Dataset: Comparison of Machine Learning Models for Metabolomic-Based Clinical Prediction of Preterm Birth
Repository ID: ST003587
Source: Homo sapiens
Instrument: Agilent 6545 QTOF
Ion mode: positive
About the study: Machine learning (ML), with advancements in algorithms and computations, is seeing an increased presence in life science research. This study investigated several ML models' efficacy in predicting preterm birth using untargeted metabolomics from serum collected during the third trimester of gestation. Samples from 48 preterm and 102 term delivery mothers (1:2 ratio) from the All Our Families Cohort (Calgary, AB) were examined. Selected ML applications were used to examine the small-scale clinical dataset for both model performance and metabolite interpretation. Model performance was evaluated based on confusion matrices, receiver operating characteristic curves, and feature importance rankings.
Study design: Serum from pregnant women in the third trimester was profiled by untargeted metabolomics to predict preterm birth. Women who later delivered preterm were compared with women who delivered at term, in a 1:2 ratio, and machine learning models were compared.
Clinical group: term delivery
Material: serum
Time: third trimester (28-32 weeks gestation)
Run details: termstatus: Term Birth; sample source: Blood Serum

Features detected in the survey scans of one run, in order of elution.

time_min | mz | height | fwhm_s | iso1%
9.54 | 259.166 | 6.2e2 | 16 | -
9.54 | 138.979 | 3.4e2 | 7 | -
9.55 | 288.632 | 3.6e2 | 3 | -
9.55 | 621.416 | 1.7e3 | 10 | 33
9.55 | 260.638 | 4.3e2 | 5 | -
9.56 | 200.201 | 7.4e2 | 4 | -
9.56 | 482.322 | 9.5e2 | 5 | -
9.56 | 293.172 | 3.5e2 | 6 | -
9.57 | 504.304 | 4.2e2 | 4 | -
9.58 | 461.289 | 1.3e3 | 13 | 51
9.58 | 566.320 | 7.7e2 | 5 | -
9.59 | 291.647 | 8.1e2 | 4 | 49
9.60 | 383.167 | 3.8e2 | 2 | -
9.61 | 347.161 | 1.4e3 | 4 | -
9.62 | 157.083 | 1.2e3 | 105 | -
9.62 | 458.811 | 3.7e2 | 6 | -
9.62 | 197.096 | 3.5e2 | 3 | -
9.62 | 139.987 | 3.4e2 | 9 | -
9.63 | 377.171 | 3.5e2 | 2 | -
9.63 | 305.208 | 3.4e2 | 5 | -
9.63 | 600.375 | 4.3e2 | 7 | -
9.63 | 311.126 | 4.1e2 | 2 | -
9.64 | 211.100 | 3.3e2 | 2 | -
9.64 | 526.299 | 1.0e3 | 6 | 29
9.64 | 500.273 | 9.4e2 | 4 | -
9.64 | 252.127 | 3.3e2 | 2 | -
9.64 | 78.999 | 3.1e2 | 4 | -
9.64 | 167.013 | 3.1e2 | 7 | -
9.65 | 313.096 | 6.0e2 | 4 | -
9.65 | 285.101 | 3.4e2 | 2 | -
9.65 | 577.391 | 1.6e3 | 8 | -
9.65 | 453.245 | 1.4e3 | 3 | 22
9.65 | 258.623 | 9.1e2 | 4 | 42
9.66 | 436.799 | 3.4e2 | 7 | -
9.66 | 70.494 | 3.4e2 | 10 | -
9.66 | 112.956 | 3.4e2 | 7 | -
9.66 | 335.160 | 5.1e2 | 4 | -
9.66 | 214.917 | 3.0e2 | 7 | -
9.67 | 439.276 | 1.5e3 | 10 | -
9.67 | 270.623 | 6.7e2 | 4 | -
9.67 | 335.218 | 3.1e2 | 4 | -
9.67 | 524.273 | 6.9e2 | 3 | -
9.67 | 578.392 | 4.8e2 | 9 | -
9.69 | 439.778 | 6.7e2 | 11 | -
9.69 | 271.134 | 3.0e2 | 3 | -
9.69 | 92.006 | 4.3e2 | 9 | -
9.70 | 293.150 | 1.4e3 | 3 | -
9.70 | 411.197 | 6.0e2 | 3 | -
9.70 | 294.206 | 9.9e2 | 3 | -
9.70 | 578.363 | 5.6e2 | 13 | 52
9.71 | 330.117 | 4.2e2 | 6 | -
9.71 | 126.960 | 3.2e2 | 3 | -
9.71 | 568.336 | 1.5e3 | 4 | 26
9.71 | 287.130 | 1.0e3 | 5 | -
9.71 | 289.631 | 9.4e2 | 5 | -
9.71 | 287.632 | 8.5e2 | 5 | -
9.71 | 678.294 | 3.2e2 | 2 | -
9.72 | 590.320 | 8.6e2 | 4 | 37
9.72 | 548.298 | 4.6e2 | 3 | -
9.72 | 642.245 | 3.8e2 | 4 | -
9.72 | 610.307 | 1.7e3 | 4 | 25
9.72 | 604.290 | 1.2e3 | 6 | 32
9.72 | 303.646 | 4.1e2 | 4 | -
9.72 | 281.643 | 3.8e2 | 4 | -
9.72 | 558.292 | 3.5e2 | 1 | -
9.72 | 607.401 | 3.4e2 | 2 | -
9.72 | 801.986 | 3.3e2 | 2 | -
9.72 | 546.794 | 3.0e2 | 2 | -
9.74 | 621.280 | 8.1e2 | 5 | -
9.74 | 271.657 | 6.0e2 | 5 | -
9.74 | 563.375 | 5.2e2 | 4 | -
9.74 | 634.308 | 3.2e2 | 2 | -
9.74 | 341.207 | 4.2e2 | 3 | -
9.74 | 550.302 | 3.1e2 | 3 | -
9.75 | 551.312 | 8.5e2 | 4 | 64
9.75 | 619.254 | 5.4e2 | 6 | -
9.75 | 519.348 | 7.7e2 | 4 | -
9.75 | 811.536 | 4.3e2 | 12 | -
9.75 | 651.297 | 3.4e2 | 2 | -
9.76 | 417.263 | 1.4e3 | 13 | 44
9.76 | 347.181 | 9.0e2 | 9 | -
9.76 | 300.633 | 5.4e2 | 6 | -
9.76 | 329.207 | 4.2e2 | 10 | -
9.77 | 475.323 | 1.3e3 | 3 | 29
9.77 | 556.851 | 4.8e2 | 11 | -
9.77 | 292.148 | 1.2e3 | 5 | -
9.77 | 379.171 | 5.8e2 | 3 | -
9.77 | 236.221 | 4.6e2 | 3 | -
9.77 | 291.192 | 4.0e2 | 8 | -
9.78 | 314.341 | 5.4e2 | 7 | -
9.78 | 432.300 | 4.4e2 | 3 | -
9.79 | 219.195 | 8.0e2 | 4 | -
9.79 | 377.171 | 3.2e2 | 5 | -
9.80 | 307.166 | 1.7e3 | 4 | 25
9.80 | 533.364 | 1.3e3 | 8 | -
9.80 | 556.349 | 7.2e2 | 13 | -
9.80 | 363.177 | 4.4e2 | 5 | -
9.80 | 411.270 | 3.7e2 | 3 | -
9.80 | 414.785 | 3.3e2 | 3 | -
9.81 | 534.366 | 3.7e2 | 9 | -
